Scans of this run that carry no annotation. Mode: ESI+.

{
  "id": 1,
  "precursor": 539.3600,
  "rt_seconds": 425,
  "peaks": [[415.3015, 476], [521.3405, 999]]
}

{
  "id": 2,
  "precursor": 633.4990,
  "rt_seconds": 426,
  "peaks": [[107.0874, 224], [206.0413, 200], [257.2293, 150], [263.2454, 120], [299.1977, 137], [321.2331, 160], [337.2339, 130], [339.2481, 999], [353.3780, 187], [355.2310, 144], [564.6779, 123], [568.3472, 120], [615.4739, 337], [616.4352, 153]]
}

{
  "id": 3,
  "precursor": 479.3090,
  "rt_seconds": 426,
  "peaks": [[123.1194, 327], [137.0646, 201], [418.3051, 999], [418.3222, 790], [419.3181, 515], [425.2840, 139], [436.3089, 276], [436.3293, 268], [438.3195, 157], [441.3398, 193], [446.2949, 299], [447.2580, 173], [447.3107, 284], [473.9175, 162]]
}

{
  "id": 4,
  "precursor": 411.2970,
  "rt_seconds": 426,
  "peaks": [[118.0738, 363], [225.1506, 508], [228.1474, 298], [267.1751, 252], [268.1811, 333], [269.1965, 222], [285.1717, 298], [308.2381, 449], [309.2948, 999], [341.2335, 242], [355.0791, 363], [365.3304, 257], [392.3014, 469], [393.3236, 215]]
}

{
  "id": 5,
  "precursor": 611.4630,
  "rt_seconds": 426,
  "peaks": [[81.0736, 328], [105.0699, 492], [315.1952, 431], [319.2187, 539], [319.2335, 329], [320.2168, 410], [333.1959, 524], [333.2131, 980], [334.2029, 526], [337.2742, 335], [396.3748, 383], [433.2911, 499], [593.4257, 497], [594.4203, 999]]
}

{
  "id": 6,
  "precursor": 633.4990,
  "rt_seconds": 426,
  "peaks": [[192.1036, 95], [321.2374, 109], [337.2382, 121], [339.2516, 999], [340.2509, 201], [353.2309, 93], [492.5139, 125], [503.2773, 103], [525.3257, 128], [528.3383, 99], [615.4488, 89], [615.4738, 220], [616.4574, 109], [617.5035, 318]]
}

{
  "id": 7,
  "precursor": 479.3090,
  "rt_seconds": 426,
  "peaks": [[145.0709, 74], [167.0392, 74], [244.0897, 146], [415.2591, 75], [418.3115, 337], [419.3176, 142], [436.4569, 77], [439.2913, 159], [446.3051, 77], [449.3060, 122], [461.3418, 71], [465.2878, 160], [470.9657, 65], [479.3090, 999]]
}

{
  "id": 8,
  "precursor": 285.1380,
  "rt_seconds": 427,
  "peaks": [[134.0596, 513], [143.0867, 354], [145.1040, 253], [152.0676, 379], [165.0978, 300], [187.1089, 419], [189.1640, 371], [201.1598, 521], [205.0443, 999], [223.1221, 900], [227.1442, 284], [228.1403, 442], [251.1496, 245], [266.1600, 640]]
}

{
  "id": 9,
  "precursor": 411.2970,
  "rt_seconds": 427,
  "peaks": [[196.1152, 352], [209.1283, 542], [213.1308, 450], [227.1759, 394], [228.1440, 366], [266.1574, 380], [267.1612, 436], [268.1774, 626], [269.1848, 380], [285.1827, 999], [392.3024, 823], [393.2700, 497], [393.3154, 738], [405.1344, 408]]
}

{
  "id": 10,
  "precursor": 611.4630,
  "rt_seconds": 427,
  "peaks": [[151.1048, 286], [315.1909, 697], [317.2014, 167], [319.2267, 999], [333.2048, 199], [333.2364, 177], [411.3189, 186], [481.4213, 700], [553.5122, 148], [584.4199, 189], [593.3796, 134], [593.4159, 423], [596.3229, 170], [597.4615, 308]]
}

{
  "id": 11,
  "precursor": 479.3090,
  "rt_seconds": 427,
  "peaks": [[133.0848, 60], [252.1511, 50], [341.2270, 21], [393.2779, 25], [419.3111, 24], [426.2555, 45], [439.2817, 301], [440.2809, 82], [441.2855, 22], [441.3501, 36], [454.2973, 30], [462.2576, 22], [464.2957, 20], [479.3131, 999]]
}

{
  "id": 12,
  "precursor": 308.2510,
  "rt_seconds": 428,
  "peaks": [[270.2788, 999], [271.2823, 111]]
}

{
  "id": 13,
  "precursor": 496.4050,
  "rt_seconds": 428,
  "peaks": [[89.0605, 243], [133.0826, 429], [177.1086, 145], [236.1502, 999], [237.1494, 189], [239.1422, 226], [283.1638, 188], [283.1775, 633], [416.8553, 127], [437.3332, 184], [457.3008, 150], [480.3653, 911], [481.3709, 343], [482.3647, 154]]
}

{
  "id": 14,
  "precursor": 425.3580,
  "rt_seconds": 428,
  "peaks": [[119.0749, 163], [187.0786, 122], [231.1994, 138], [241.1259, 127], [251.1788, 130], [283.1693, 154], [339.3038, 173], [389.2836, 130], [391.2875, 176], [391.3081, 228], [392.2977, 166], [407.2949, 999], [409.3023, 207], [409.3216, 147]]
}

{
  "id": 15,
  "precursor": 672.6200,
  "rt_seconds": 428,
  "peaks": [[89.0616, 483], [161.8216, 769], [322.2150, 372], [335.2180, 333], [335.2559, 301], [392.3009, 346], [428.3144, 365], [544.3688, 442], [546.3079, 839], [609.3608, 519], [611.3378, 416], [613.4362, 999], [647.7949, 288], [654.3802, 320]]
}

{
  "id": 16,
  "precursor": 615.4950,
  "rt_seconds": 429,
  "peaks": [[319.2238, 395], [321.2412, 128], [337.2448, 152], [428.3469, 203], [444.2465, 157], [515.3069, 313], [517.3045, 128], [557.3394, 119], [574.3794, 999], [575.3808, 199], [579.4342, 227], [597.4425, 686], [597.4742, 252], [598.4537, 360]]
}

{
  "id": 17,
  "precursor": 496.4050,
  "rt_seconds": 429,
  "peaks": [[89.0591, 351], [133.0835, 161], [147.0649, 135], [192.1430, 169], [236.1528, 779], [283.1672, 200], [283.1818, 194], [437.3060, 133], [457.3168, 170], [480.3224, 247], [480.3631, 999], [480.3831, 334], [481.2898, 128], [482.3801, 220]]
}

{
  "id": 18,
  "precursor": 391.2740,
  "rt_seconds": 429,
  "peaks": [[95.0856, 337], [184.1066, 557], [227.1447, 397], [232.1201, 560], [242.1752, 488], [249.1602, 518], [251.1879, 361], [266.1680, 999], [267.1765, 475], [275.1877, 271], [312.2447, 271], [363.2993, 271], [375.3041, 275], [376.3195, 325]]
}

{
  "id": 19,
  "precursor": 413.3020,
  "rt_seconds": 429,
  "peaks": [[102.0392, 56], [120.0475, 71], [131.0666, 171], [149.0681, 83], [149.0776, 152], [183.1154, 65], [193.1548, 60], [265.2566, 61], [294.2752, 482], [295.2827, 113], [296.2428, 70], [319.2669, 163], [336.2880, 999], [337.2950, 338]]
}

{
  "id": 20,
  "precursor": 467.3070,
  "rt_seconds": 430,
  "peaks": [[189.0893, 433], [281.1633, 632], [313.1807, 952], [389.2855, 467], [391.3031, 476], [392.2508, 513], [405.2750, 508], [419.2631, 513], [423.2867, 668], [424.2994, 999], [425.3083, 467], [437.2949, 738], [438.3039, 887], [448.3019, 560]]
}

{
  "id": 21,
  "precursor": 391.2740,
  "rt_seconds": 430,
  "peaks": [[155.0779, 977], [171.1136, 385], [177.1671, 353], [228.1438, 428], [241.2003, 559], [249.1670, 624], [265.1657, 775], [266.1703, 706], [267.1723, 999], [268.1899, 397], [291.2071, 913], [293.2200, 555], [373.2747, 334], [375.3119, 895]]
}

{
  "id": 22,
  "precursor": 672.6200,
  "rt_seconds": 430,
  "peaks": [[255.1267, 348], [279.2245, 480], [313.2730, 588], [335.2556, 351], [337.2308, 519], [381.2647, 502], [397.2674, 405], [529.2984, 428], [548.2366, 343], [549.2692, 411], [604.3312, 502], [613.4398, 999], [614.4421, 388], [653.3998, 820]]
}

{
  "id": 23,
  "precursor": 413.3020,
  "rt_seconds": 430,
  "peaks": [[78.0371, 47], [102.0417, 53], [131.0627, 78], [132.0472, 66], [149.0749, 400], [214.1245, 44], [265.2480, 67], [294.2765, 237], [301.2499, 68], [319.2483, 75], [319.2658, 158], [336.2898, 999], [337.2915, 256], [395.2943, 43]]
}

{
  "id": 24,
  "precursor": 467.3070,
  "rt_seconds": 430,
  "peaks": [[197.1315, 409], [247.2372, 541], [298.1526, 387], [389.2800, 620], [405.2756, 408], [424.2918, 735], [425.3058, 361], [426.2990, 619], [426.3312, 419], [428.3490, 399], [437.3067, 999], [438.2690, 396], [449.3054, 413], [449.3260, 513]]
}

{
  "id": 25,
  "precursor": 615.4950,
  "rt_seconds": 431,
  "peaks": [[163.1533, 452], [279.2372, 327], [319.2239, 754], [320.2255, 534], [320.2385, 237], [337.2473, 235], [487.1140, 236], [542.2531, 462], [574.3822, 999], [596.4294, 271], [597.4309, 394], [597.4594, 378], [598.4584, 546], [615.5042, 518]]
}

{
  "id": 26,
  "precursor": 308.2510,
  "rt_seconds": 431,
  "peaks": [[82.0724, 48], [88.0768, 33], [124.0837, 27], [133.1050, 27], [147.1126, 32], [151.0241, 37], [165.1243, 29], [233.1204, 69], [265.0803, 43], [270.2790, 999], [277.1194, 28], [289.1932, 94], [291.2165, 36], [308.2499, 63]]
}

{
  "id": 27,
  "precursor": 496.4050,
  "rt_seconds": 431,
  "peaks": [[89.0593, 315], [133.0888, 162], [223.1558, 80], [236.1498, 999], [283.1764, 78], [389.2494, 212], [393.2946, 128], [422.3227, 124], [479.2678, 76], [480.3554, 404], [480.3741, 608], [480.3885, 277], [481.3727, 163], [482.3735, 102]]
}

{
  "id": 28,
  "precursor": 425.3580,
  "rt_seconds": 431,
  "peaks": [[149.1062, 510], [154.1203, 372], [177.1634, 489], [213.1254, 586], [220.1227, 418], [265.1620, 882], [301.1801, 382], [315.2268, 711], [379.2969, 408], [397.3039, 576], [407.2933, 999], [408.2978, 888], [409.3038, 399], [425.3615, 482]]
}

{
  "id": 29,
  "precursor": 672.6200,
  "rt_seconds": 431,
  "peaks": [[91.0530, 324], [95.0870, 297], [107.0853, 145], [207.1761, 183], [358.0580, 183], [381.2548, 222], [418.3168, 183], [604.3461, 999], [604.3740, 236], [605.3557, 392], [639.3906, 172], [653.3860, 501], [653.4124, 174], [672.6282, 225]]
}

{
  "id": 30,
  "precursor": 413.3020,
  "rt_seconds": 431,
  "peaks": [[78.0390, 108], [102.0373, 191], [108.0844, 155], [131.0680, 98], [149.0728, 155], [175.1503, 124], [201.1698, 88], [294.2772, 255], [301.0629, 186], [336.2889, 999], [337.2824, 181], [338.3031, 103], [341.2297, 98], [361.1881, 201]]
}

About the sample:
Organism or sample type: Lecanicillium psalliotae
Mass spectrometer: Xevo TQ MS
Study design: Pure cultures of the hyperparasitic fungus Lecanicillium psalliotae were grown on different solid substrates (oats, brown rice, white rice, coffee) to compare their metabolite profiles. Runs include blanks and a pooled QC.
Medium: oats
Strain: H35
Title: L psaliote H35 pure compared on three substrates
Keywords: Hyperparasite fungi
Repository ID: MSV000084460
